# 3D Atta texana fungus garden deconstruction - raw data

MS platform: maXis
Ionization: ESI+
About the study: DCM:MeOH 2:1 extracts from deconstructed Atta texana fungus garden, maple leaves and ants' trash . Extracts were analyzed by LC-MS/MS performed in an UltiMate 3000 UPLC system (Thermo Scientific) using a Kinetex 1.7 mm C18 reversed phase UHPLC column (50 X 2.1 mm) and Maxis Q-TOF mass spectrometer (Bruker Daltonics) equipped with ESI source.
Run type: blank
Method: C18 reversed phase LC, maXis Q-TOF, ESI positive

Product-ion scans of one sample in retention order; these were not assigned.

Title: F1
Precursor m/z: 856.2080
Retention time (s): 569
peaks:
856.2056, 100
432.0851, 10
431.0876, 14
373.0973, 15
361.0310, 15
360.0274, 14
359.0271, 17
358.0666, 15
357.0679, 38
356.0696, 19
355.0705, 20
300.0627, 15
299.0603, 21
285.0130, 10

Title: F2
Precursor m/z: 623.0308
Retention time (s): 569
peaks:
623.0316, 78
558.0189, 37
541.0048, 12
540.0071, 100
477.9900, 28
475.9945, 23
455.9921, 15
415.9709, 18
413.9777, 15
393.9653, 13
331.9554, 12
289.9417, 8
254.9459, 10
252.9513, 41

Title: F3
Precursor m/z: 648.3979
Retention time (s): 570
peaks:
309.0122, 5
290.9983, 4
276.9842, 5
254.9470, 11
253.9481, 14
252.9494, 100
234.9377, 11

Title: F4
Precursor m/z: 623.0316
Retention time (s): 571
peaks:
623.0353, 97
558.0184, 25
541.0031, 10
540.0082, 100
477.9902, 34
475.9979, 22
455.9877, 17
415.9813, 11
413.9790, 17
393.9720, 15
254.9455, 15
253.9496, 18
252.9502, 84
234.9369, 11

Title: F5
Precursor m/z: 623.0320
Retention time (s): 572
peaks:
623.0340, 100
558.0163, 31
541.0156, 10
540.0065, 88
477.9877, 29
475.9952, 17
455.9872, 19
415.9684, 13
413.9764, 8
395.9703, 13
393.9710, 23
331.9535, 14
329.9565, 10
289.9407, 9

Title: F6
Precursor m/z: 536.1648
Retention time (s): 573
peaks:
415.0363, 14
359.0278, 12
345.9770, 6
344.9742, 19
301.0598, 14
300.0618, 27
299.0614, 100
281.0505, 14
239.0941, 14
225.0429, 10
223.0638, 7
168.0567, 6
167.0549, 38
149.0448, 10

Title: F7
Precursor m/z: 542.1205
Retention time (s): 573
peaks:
542.1208, 100
419.0276, 1
362.0215, 1
346.9653, 1
303.0561, 3
302.0587, 4
301.0596, 7
300.0612, 4
299.0627, 3
283.0495, 1
225.0563, 1
169.0515, 1
167.0543, 3
149.0439, 1

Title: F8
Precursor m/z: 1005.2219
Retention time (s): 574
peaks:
1005.2272, 100
431.0901, 12
430.0840, 14
372.0971, 23
360.0197, 14
359.0274, 19
357.0688, 41
356.0724, 35
355.0672, 58
301.0698, 20
299.0650, 18
225.0456, 12
223.0678, 20
149.0448, 13

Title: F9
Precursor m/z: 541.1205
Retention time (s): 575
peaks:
541.1198, 100
417.0324, 2
346.9737, 3
345.9778, 1
303.0618, 1
302.0604, 3
301.0596, 10
300.0621, 5
299.0627, 6
283.0463, 1
239.0924, 1
169.0522, 2
168.0569, 1
167.0555, 5

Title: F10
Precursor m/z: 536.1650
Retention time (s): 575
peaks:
416.0368, 5
415.0362, 11
359.0286, 10
345.9764, 5
344.9762, 21
301.0594, 13
300.0622, 24
299.0614, 100
281.0510, 14
239.0948, 12
225.0426, 10
223.0637, 7
167.0551, 39
149.0444, 9

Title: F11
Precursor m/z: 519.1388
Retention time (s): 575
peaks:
415.0384, 5
359.0265, 8
345.9765, 6
344.9764, 24
301.0592, 14
300.0622, 23
299.0609, 100
283.0301, 13
281.0504, 11
239.0938, 10
225.0434, 16
168.0553, 5
167.0549, 46
149.0444, 11

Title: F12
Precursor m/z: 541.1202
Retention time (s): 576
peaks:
541.1197, 100
417.0363, 2
361.0283, 2
346.9722, 2
303.0571, 2
302.0593, 4
301.0604, 10
300.0628, 6
299.0612, 6
283.0504, 1
239.0961, 1
169.0519, 2
168.0561, 2
167.0548, 4

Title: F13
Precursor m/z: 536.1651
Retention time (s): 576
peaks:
416.0361, 5
415.0375, 14
359.0287, 11
345.9789, 5
344.9764, 20
301.0605, 14
300.0623, 25
299.0616, 100
281.0515, 13
239.0948, 13
225.0424, 11
223.0638, 6
167.0550, 40
149.0444, 10

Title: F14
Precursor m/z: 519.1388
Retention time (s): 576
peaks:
359.0290, 8
345.9763, 9
344.9752, 24
301.0604, 15
300.0628, 22
299.0613, 100
283.0292, 11
281.0506, 12
239.0956, 9
225.0418, 15
223.0653, 6
168.0548, 10
167.0551, 50
149.0447, 8

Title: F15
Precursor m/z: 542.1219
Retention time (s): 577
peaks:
542.1215, 100
417.0287, 2
348.9730, 2
347.9775, 3
346.9725, 2
303.0626, 3
302.0593, 5
301.0592, 8
300.0612, 4
299.0639, 4
170.0524, 2
169.0527, 2
168.0564, 2
167.0554, 3

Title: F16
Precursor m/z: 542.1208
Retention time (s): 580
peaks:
542.1215, 100
362.0342, 2
347.9676, 4
346.9741, 3
303.0610, 4
302.0592, 8
301.0575, 12
300.0604, 7
299.0566, 4
283.0576, 3
241.0906, 3
239.0954, 5
169.0585, 3
167.0562, 7

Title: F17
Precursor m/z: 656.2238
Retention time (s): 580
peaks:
311.1032, 5
299.0710, 4
282.2917, 4
240.0776, 5
239.0713, 14
238.0819, 21
237.0794, 100
223.0656, 4
201.1677, 6
187.1425, 4
181.0657, 8
123.1156, 4

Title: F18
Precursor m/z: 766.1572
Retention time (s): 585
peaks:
766.1573, 100
361.0297, 8
358.0670, 10
357.0688, 26
356.0713, 15
355.0700, 19
301.0610, 24
300.0633, 15
299.0623, 24
287.0090, 7
226.0448, 7
225.0569, 10
224.0657, 10
223.0641, 18

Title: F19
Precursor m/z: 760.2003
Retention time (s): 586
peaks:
429.0865, 23
371.1073, 26
359.0291, 32
357.0648, 32
356.0714, 48
355.0691, 100
300.0630, 24
299.0629, 98
297.0825, 20
285.0078, 32
281.0520, 17
225.0462, 43
224.0638, 27
223.0638, 97

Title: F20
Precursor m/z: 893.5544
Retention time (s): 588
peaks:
893.5551, 15
616.2588, 7
615.2562, 18
541.2478, 6
540.2430, 41
539.2412, 100

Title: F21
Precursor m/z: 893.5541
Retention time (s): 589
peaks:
893.5539, 12
616.2587, 5
615.2581, 15
541.2491, 6
540.2440, 35
539.2403, 100

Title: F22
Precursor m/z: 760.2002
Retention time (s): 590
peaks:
429.0895, 15
415.0400, 26
359.0287, 23
356.0681, 22
355.0690, 87
300.0618, 19
299.0607, 91
285.0096, 17
281.0548, 14
225.0454, 35
223.0622, 100
195.0016, 14
184.0753, 19
167.0553, 17

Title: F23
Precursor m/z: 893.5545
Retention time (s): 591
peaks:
893.5504, 10
616.2590, 5
615.2560, 14
541.2489, 7
540.2448, 36
539.2410, 100

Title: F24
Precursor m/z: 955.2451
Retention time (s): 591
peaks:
819.1314, 48
803.1252, 42
801.1257, 63
714.0531, 41
713.0503, 52
683.0142, 41
610.9803, 41
609.9879, 40
608.9898, 80
594.9359, 49
355.0672, 40
299.0594, 54
239.0934, 71
167.0556, 100

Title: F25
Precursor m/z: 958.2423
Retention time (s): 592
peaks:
821.1345, 49
803.1215, 51
802.1251, 64
801.1211, 39
715.0507, 42
714.0538, 39
713.0551, 42
610.9882, 57
609.9884, 59
608.9890, 74
595.9349, 40
299.0600, 52
239.0949, 87
167.0556, 100

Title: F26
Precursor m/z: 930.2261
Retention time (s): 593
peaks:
930.2250, 100
431.0864, 15
373.0966, 15
371.1006, 15
361.0280, 16
360.0284, 13
359.0282, 20
358.0680, 13
357.0670, 40
356.0700, 32
355.0694, 40
301.0590, 13
300.0616, 12
299.0624, 21

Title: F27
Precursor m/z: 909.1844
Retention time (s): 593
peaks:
713.0609, 26
683.0115, 28
624.9802, 31
609.9919, 43
608.9868, 58
595.9357, 24
594.9369, 41
535.9651, 21
478.9603, 30
359.0258, 36
299.0618, 37
239.0963, 59
167.0549, 100
149.0461, 29

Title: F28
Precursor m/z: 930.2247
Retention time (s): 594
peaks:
930.2238, 100
431.0867, 12
373.0965, 14
372.1005, 12
371.1001, 12
361.0261, 17
360.0283, 11
359.0280, 18
358.0665, 12
357.0673, 36
356.0690, 29
355.0687, 40
301.0597, 12
299.0620, 18

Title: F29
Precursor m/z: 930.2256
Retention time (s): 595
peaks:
930.2238, 100
431.0873, 15
373.0951, 15
371.0989, 17
361.0254, 21
360.0305, 20
359.0299, 21
357.0667, 49
356.0700, 36
355.0706, 53
301.0583, 16
300.0621, 16
299.0608, 22
223.0629, 19

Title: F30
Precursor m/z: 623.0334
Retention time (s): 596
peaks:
623.0349, 100
558.0157, 24
541.0132, 8
540.0093, 85
493.9966, 8
477.9873, 33
475.9948, 35
455.9888, 19
415.9748, 10
413.9773, 32
393.9643, 14
331.9520, 8
329.9578, 9
292.9256, 8

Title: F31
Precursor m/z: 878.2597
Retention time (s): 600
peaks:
637.0912, 36
549.0262, 57
478.9672, 36
474.9939, 22
460.9583, 25
418.9901, 22
415.0355, 34
355.0699, 24
299.0590, 42
240.0944, 31
239.0950, 100
221.0852, 26
168.0524, 22
167.0557, 95

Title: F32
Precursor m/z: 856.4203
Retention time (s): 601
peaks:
481.0105, 18
456.9758, 49
438.9663, 24
432.9401, 21
414.9279, 90
398.9205, 23
396.9222, 48
392.8977, 18
391.8966, 32
390.8923, 67
373.8842, 20
372.8812, 100
239.0951, 20
167.0586, 21

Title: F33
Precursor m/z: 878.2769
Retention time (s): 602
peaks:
638.0883, 16
637.0905, 39
550.0228, 18
549.0231, 24
478.9584, 20
474.9981, 29
460.9494, 21
359.0319, 18
299.0660, 22
240.0985, 19
239.0935, 100
225.0411, 19
168.0551, 17
167.0564, 61

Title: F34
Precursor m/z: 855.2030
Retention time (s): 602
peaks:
855.2006, 100
550.0240, 11
480.9590, 10
475.9991, 10
462.9535, 9
355.0655, 16
301.0596, 8
299.0573, 22
241.0958, 11
240.0927, 14
239.0943, 35
168.0590, 11
167.0549, 41
149.0408, 9

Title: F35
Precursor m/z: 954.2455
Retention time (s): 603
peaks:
772.0783, 19
685.0038, 25
684.0108, 17
683.0062, 39
668.9488, 17
609.9962, 16
608.9866, 20
594.9373, 39
536.9628, 16
475.0047, 23
299.0624, 31
240.0946, 21
239.0965, 73
167.0549, 100

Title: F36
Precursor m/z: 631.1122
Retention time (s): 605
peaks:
631.1115, 100
406.3534, 6
405.3492, 7
362.1790, 6
189.1630, 7
157.1062, 5
133.1024, 8

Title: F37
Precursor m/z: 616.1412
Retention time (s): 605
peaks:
616.1398, 100
359.0656, 32
358.0673, 66
357.0683, 92
356.0695, 42
301.0591, 56
300.0625, 31
287.0079, 45
286.0109, 31
285.0095, 28
241.0921, 50
240.0970, 36
239.0951, 49
167.0550, 44

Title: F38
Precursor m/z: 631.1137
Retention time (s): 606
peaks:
631.1143, 100
405.3522, 15
227.1804, 9
185.1274, 6

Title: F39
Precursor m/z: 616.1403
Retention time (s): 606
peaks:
616.1396, 100
359.0655, 37
358.0680, 60
357.0674, 82
356.0677, 49
301.0593, 50
300.0621, 33
299.0594, 31
287.0071, 41
286.0100, 31
241.0920, 50
240.0952, 36
239.0946, 49
167.0551, 32

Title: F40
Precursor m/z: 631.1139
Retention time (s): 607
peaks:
631.1168, 100
629.5189, 5
612.4764, 4
256.2254, 5
244.1984, 5
215.1722, 4
171.1137, 4

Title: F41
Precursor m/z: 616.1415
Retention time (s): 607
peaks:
616.1404, 100
359.0645, 36
358.0669, 73
357.0670, 95
356.0695, 46
355.0681, 31
301.0590, 52
300.0609, 31
299.0606, 29
287.0074, 50
241.0930, 46
240.0942, 35
239.0952, 48
167.0550, 39

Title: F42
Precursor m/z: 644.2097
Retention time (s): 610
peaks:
642.5236, 4
370.1245, 4
319.2500, 4
301.0677, 4
266.9905, 7
240.0838, 8
239.0761, 27
238.0810, 43
237.0793, 100
225.0511, 5
181.0810, 4
169.0518, 4

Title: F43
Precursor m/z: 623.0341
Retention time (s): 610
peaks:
623.0321, 80
558.0214, 18
540.0096, 92
478.9937, 15
477.9868, 32
475.9940, 24
455.9950, 17
415.9747, 24
393.9711, 19
353.9596, 17
333.9533, 13
331.9538, 19
329.9590, 14
237.0769, 100

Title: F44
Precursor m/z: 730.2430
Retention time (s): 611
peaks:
311.0968, 5
239.0755, 11
238.0795, 20
237.0789, 100

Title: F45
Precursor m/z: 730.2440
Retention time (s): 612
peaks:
311.0993, 6
239.0768, 11
238.0802, 24
237.0792, 100

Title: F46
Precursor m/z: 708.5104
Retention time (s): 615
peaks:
665.4583, 4
664.4575, 19
663.4545, 38
609.3964, 5
608.3943, 31
607.3896, 81
553.3307, 9
552.3318, 32
551.3282, 98
497.2688, 6
496.2703, 34
495.2648, 100
439.2022, 23

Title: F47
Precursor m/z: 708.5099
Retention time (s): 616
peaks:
665.4592, 4
664.4557, 16
663.4516, 37
609.3980, 7
608.3926, 27
607.3896, 67
553.3345, 6
552.3307, 31
551.3274, 91
497.2711, 6
496.2674, 30
495.2643, 100
440.2069, 6
439.2014, 21

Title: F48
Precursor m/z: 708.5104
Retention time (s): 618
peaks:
665.4556, 5
664.4550, 15
663.4532, 41
609.3968, 7
608.3954, 31
607.3861, 57
552.3286, 24
551.3263, 88
496.2661, 30
495.2647, 100
440.1988, 8
439.1995, 20
411.3580, 6
115.0830, 6

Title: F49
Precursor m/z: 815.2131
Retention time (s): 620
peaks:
360.0289, 17
359.0286, 47
357.0701, 15
356.0733, 42
355.0690, 99
344.9733, 23
300.0617, 23
299.0611, 94
285.0092, 45
281.0503, 17
240.0975, 19
239.0950, 100
225.0423, 34
167.0562, 68

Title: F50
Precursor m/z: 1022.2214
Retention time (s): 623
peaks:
1022.2178, 100
773.0900, 8
687.0330, 7
683.9961, 7
672.9684, 7
614.9417, 7
552.0214, 9
361.0303, 7
241.0914, 9
239.0945, 23
225.0395, 7
167.0541, 21
149.0430, 13
147.0661, 9

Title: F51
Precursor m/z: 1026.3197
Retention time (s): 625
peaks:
1024.2039, 27
1023.2189, 46
616.1478, 28
543.1230, 31
542.1223, 43
541.1210, 100
467.1049, 40
429.0929, 37
371.0984, 29
359.0307, 61
357.0686, 28
356.0699, 27
355.0690, 79
299.0608, 36

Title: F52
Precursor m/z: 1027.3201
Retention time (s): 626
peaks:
615.1458, 18
543.1163, 39
542.1186, 50
541.1213, 100
469.1039, 15
467.1036, 29
429.0912, 27
372.1027, 15
371.1043, 28
359.0268, 20
356.0643, 19
355.0722, 44
300.0604, 14
299.0610, 23

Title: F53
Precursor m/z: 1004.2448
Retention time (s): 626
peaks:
1004.2447, 100
431.0876, 29
429.0879, 23
373.0973, 32
372.1005, 26
371.1005, 41
361.0255, 28
360.0283, 24
359.0289, 38
358.0697, 21
357.0681, 65
356.0710, 56
355.0701, 85
299.0628, 40

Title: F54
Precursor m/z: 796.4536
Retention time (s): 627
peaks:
439.0555, 21
421.0448, 11
399.0139, 14
397.0117, 36
380.0052, 20
379.0007, 43
356.9613, 11
354.9645, 47
337.9544, 17
336.9514, 59
312.9185, 26
296.9067, 13
295.9073, 23
294.9069, 100

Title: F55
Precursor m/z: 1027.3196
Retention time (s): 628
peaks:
616.1462, 20
615.1426, 34
581.1091, 18
543.1174, 30
542.1279, 33
541.1216, 100
507.0975, 24
467.0995, 40
371.1011, 28
359.0341, 42
356.0714, 24
355.0749, 44
299.0632, 28
239.0934, 27

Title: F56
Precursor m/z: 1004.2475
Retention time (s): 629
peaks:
1004.2473, 84
431.0885, 40
430.0892, 34
373.0992, 40
372.0999, 34
371.1029, 41
361.0264, 40
360.0303, 31
359.0295, 58
357.0682, 89
356.0720, 91
355.0712, 100
301.0623, 35
299.0643, 59

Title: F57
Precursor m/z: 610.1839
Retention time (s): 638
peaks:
418.9925, 21
357.0690, 19
356.0702, 38
355.0712, 100
344.9774, 15
303.0187, 17
300.0626, 16
299.0618, 55
286.0102, 10
285.0096, 54
281.0521, 11
240.0960, 20
239.0949, 82
167.0552, 46

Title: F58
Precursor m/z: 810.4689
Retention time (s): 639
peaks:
435.0624, 15
411.0274, 32
397.0061, 19
393.0160, 25
379.0005, 38
368.9771, 32
355.9667, 15
354.9613, 29
350.9701, 32
337.9458, 15
336.9500, 45
312.9127, 21
295.9068, 26
294.9053, 100

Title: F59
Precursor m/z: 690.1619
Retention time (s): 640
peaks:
690.1581, 68
431.0855, 32
362.0261, 69
361.0255, 100
360.0283, 63
359.0274, 46
358.0676, 29
357.0677, 42
241.0925, 41
240.0948, 33
239.0947, 43
227.0397, 33
225.0421, 30
167.0542, 40

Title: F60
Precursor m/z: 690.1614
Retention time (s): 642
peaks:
690.1593, 76
432.0876, 31
431.0857, 34
363.0246, 25
362.0273, 48
361.0263, 100
360.0294, 53
359.0286, 35
357.0673, 39
241.0919, 31
240.0973, 27
239.0951, 50
225.0438, 27
167.0553, 38

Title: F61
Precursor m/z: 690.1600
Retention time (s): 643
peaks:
690.1566, 92
432.0859, 33
431.0852, 32
363.0252, 29
362.0265, 58
361.0251, 100
360.0284, 58
359.0273, 50
357.0664, 45
241.0923, 36
240.0948, 31
239.0938, 52
225.0418, 32
167.0550, 39

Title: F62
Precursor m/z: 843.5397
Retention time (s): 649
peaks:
567.2402, 6
566.2474, 37
565.2451, 100
523.2620, 4
521.2540, 7
504.2563, 24
503.2440, 48
503.1844, 6
502.2379, 5
476.0046, 4
355.0677, 8
177.1183, 5

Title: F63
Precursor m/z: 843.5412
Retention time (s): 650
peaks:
843.5471, 7
674.5499, 16
567.2452, 15
566.2433, 59
565.2454, 100
522.2680, 7
505.2439, 9
504.2510, 20
503.2422, 60
491.2043, 7
355.0826, 7
222.1254, 6
190.8964, 7
149.0937, 8

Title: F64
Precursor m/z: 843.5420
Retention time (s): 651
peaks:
673.5576, 13
569.7479, 5
566.2473, 25
565.2401, 100
547.3090, 5
504.2584, 10
503.2411, 39
491.2205, 7
176.0587, 6

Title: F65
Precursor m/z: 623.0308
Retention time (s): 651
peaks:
623.0331, 100
621.4323, 19
558.0245, 17
540.0089, 37
477.9842, 26
475.9879, 13
464.3028, 8
455.9870, 22
415.9739, 8
366.2064, 13
310.9270, 10
154.0893, 10
111.9826, 8

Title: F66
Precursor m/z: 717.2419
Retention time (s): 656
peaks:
240.0751, 4
239.0960, 7
239.0757, 10
238.0797, 27
237.0795, 100
195.0025, 11

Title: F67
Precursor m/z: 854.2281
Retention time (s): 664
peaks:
854.2287, 47
373.1043, 28
361.0264, 40
360.0306, 30
359.0277, 31
358.0681, 36
357.0671, 100
356.0706, 56
355.0691, 51
301.0574, 27
300.0620, 34
299.0631, 51
225.0449, 26
223.0626, 25

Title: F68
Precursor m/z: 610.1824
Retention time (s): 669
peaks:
418.9970, 11
415.0374, 14
357.0708, 22
356.0683, 49
355.0674, 100
303.0177, 31
300.0560, 18
299.0589, 62
285.0095, 59
281.0537, 11
240.0963, 10
239.0935, 69
225.0418, 18
167.0541, 56

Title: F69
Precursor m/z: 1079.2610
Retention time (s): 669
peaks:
1079.2570, 82
1077.2620, 100
431.0895, 42
373.0957, 59
372.1031, 47
371.1003, 57
361.0244, 50
360.0294, 37
359.0271, 63
357.0665, 77
356.0686, 79
355.0687, 96
300.0606, 36
299.0646, 46

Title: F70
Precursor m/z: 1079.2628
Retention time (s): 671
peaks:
1079.2626, 96
1077.2607, 77
430.0898, 45
429.0851, 38
373.0957, 38
372.1002, 37
371.0998, 52
361.0242, 46
359.0292, 70
357.0667, 73
356.0708, 86
355.0698, 100
300.0633, 52
299.0621, 66

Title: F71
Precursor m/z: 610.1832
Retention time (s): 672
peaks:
418.9906, 29
400.9898, 16
357.0611, 22
356.0699, 53
355.0694, 100
303.0219, 17
300.0608, 22
299.0618, 82
286.0114, 19
285.0085, 73
240.0948, 23
239.0930, 97
221.0808, 16
167.0540, 64

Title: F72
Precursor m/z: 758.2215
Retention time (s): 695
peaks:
429.0905, 17
415.0360, 30
360.0279, 17
359.0286, 62
356.0699, 13
355.0692, 27
301.0579, 12
300.0624, 29
299.0617, 100
281.0490, 13
239.0954, 48
225.0431, 26
167.0552, 41
149.0444, 12

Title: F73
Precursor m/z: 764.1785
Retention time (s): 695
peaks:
764.1769, 57
417.0359, 31
361.0260, 44
360.0281, 32
359.0290, 36
357.0695, 26
302.0630, 24
301.0594, 100
300.0622, 63
299.0618, 88
241.0946, 30
239.0954, 53
225.0423, 30
167.0552, 56

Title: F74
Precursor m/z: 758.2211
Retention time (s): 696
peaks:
503.1080, 14
429.0882, 20
415.0361, 28
360.0291, 19
359.0284, 61
355.0696, 29
344.9755, 12
301.0595, 14
300.0619, 26
299.0614, 100
281.0510, 16
239.0945, 45
225.0426, 28
167.0551, 42

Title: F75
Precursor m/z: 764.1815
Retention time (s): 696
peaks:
764.1764, 71
431.0852, 32
417.0349, 30
361.0271, 56
360.0282, 35
359.0274, 39
357.0705, 27
301.0593, 81
300.0625, 72
299.0615, 100
241.0924, 34
239.0950, 51
225.0434, 42
167.0550, 48

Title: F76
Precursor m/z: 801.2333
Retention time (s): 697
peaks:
429.0889, 14
415.0347, 23
361.0258, 15
360.0242, 12
359.0284, 50
355.0711, 15
344.9758, 14
301.0616, 19
300.0591, 24
299.0616, 100
281.0487, 13
239.0934, 37
225.0421, 27
167.0541, 36

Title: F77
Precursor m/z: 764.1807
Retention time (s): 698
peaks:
764.1763, 87
417.0338, 31
362.0269, 30
361.0251, 63
360.0298, 38
359.0270, 47
302.0582, 29
301.0583, 98
300.0600, 66
299.0606, 100
241.0923, 34
239.0934, 54
225.0415, 35
167.0550, 67

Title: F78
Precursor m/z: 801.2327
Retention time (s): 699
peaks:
503.1082, 10
429.0890, 12
415.0352, 22
361.0247, 14
359.0286, 54
355.0716, 24
344.9749, 14
301.0615, 16
300.0621, 29
299.0607, 100
281.0493, 11
239.0934, 38
225.0433, 26
167.0546, 37

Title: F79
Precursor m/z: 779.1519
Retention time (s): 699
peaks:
779.1510, 100
776.5471, 4
755.6121, 4
482.2758, 5
285.1519, 4
261.0443, 4
248.9582, 4
246.0701, 4
239.0964, 5

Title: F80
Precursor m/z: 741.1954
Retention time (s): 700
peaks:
373.0834, 18
361.0313, 15
360.0363, 21
359.0268, 69
355.0727, 31
300.0596, 32
299.0638, 100
285.0077, 16
281.0523, 25
239.0958, 40
225.0424, 30
221.0871, 13
167.0550, 45
149.0453, 23

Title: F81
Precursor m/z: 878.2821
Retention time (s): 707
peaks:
311.0975, 6
239.0777, 10
238.0794, 24
237.0791, 100

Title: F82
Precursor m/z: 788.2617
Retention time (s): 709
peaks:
720.6104, 7
719.5930, 12
239.0787, 8
238.0825, 23
237.0796, 100

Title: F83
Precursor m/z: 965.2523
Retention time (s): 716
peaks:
430.0956, 17
429.0944, 23
415.0384, 16
360.0283, 39
359.0244, 50
357.0669, 19
356.0668, 30
355.0671, 100
301.0575, 20
300.0624, 23
299.0600, 75
239.0953, 63
225.0409, 32
167.0536, 31

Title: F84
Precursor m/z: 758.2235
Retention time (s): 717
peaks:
430.0930, 12
429.0781, 14
415.0393, 34
360.0259, 13
359.0299, 49
344.9774, 17
301.0587, 14
300.0638, 24
299.0616, 100
281.0506, 16
239.0956, 42
225.0427, 24
195.0020, 12
167.0545, 28

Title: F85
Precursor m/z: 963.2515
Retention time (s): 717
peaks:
431.0788, 14
429.0906, 23
417.0369, 14
373.0864, 14
361.0308, 14
360.0315, 25
359.0263, 53
355.0695, 48
299.0630, 100
285.0072, 16
281.0483, 12
239.0974, 43
225.0422, 38
167.0572, 22

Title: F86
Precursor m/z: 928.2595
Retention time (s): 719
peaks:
431.0887, 34
373.0902, 29
361.0279, 42
360.0327, 36
359.0311, 36
358.0715, 31
357.0691, 100
356.0708, 59
355.0682, 77
301.0627, 39
300.0631, 31
299.0633, 56
285.0086, 22
167.0545, 31

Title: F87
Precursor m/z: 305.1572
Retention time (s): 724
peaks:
305.1575, 100
303.1114, 7
287.1018, 5
135.1181, 7
107.0845, 6

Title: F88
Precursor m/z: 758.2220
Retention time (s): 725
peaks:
429.0890, 19
415.0399, 23
360.0270, 11
359.0279, 41
356.0721, 11
355.0729, 26
300.0669, 17
299.0604, 100
281.0519, 11
239.0963, 41
226.0433, 12
225.0438, 23
195.0021, 25
167.0554, 42

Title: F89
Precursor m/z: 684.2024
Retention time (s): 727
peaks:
429.0879, 37
361.0269, 12
360.0262, 54
359.0285, 100
357.0587, 13
356.0694, 23
355.0691, 53
299.0609, 30
285.0099, 15
240.0943, 16
239.0942, 90
225.0423, 43
223.0636, 13
167.0546, 50

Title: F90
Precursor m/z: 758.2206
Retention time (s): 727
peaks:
429.0850, 13
415.0363, 20
361.0247, 11
360.0293, 12
359.0299, 41
355.0699, 35
344.9744, 12
299.0609, 100
281.0516, 13
240.0927, 20
239.0932, 40
225.0421, 34
195.0017, 43
167.0543, 39

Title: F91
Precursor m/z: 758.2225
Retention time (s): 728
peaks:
429.0901, 16
415.0354, 25
360.0261, 17
359.0286, 54
355.0667, 26
344.9773, 15
300.0623, 35
299.0606, 100
281.0477, 12
239.0927, 50
225.0410, 27
195.0006, 34
167.0548, 43
149.0439, 12
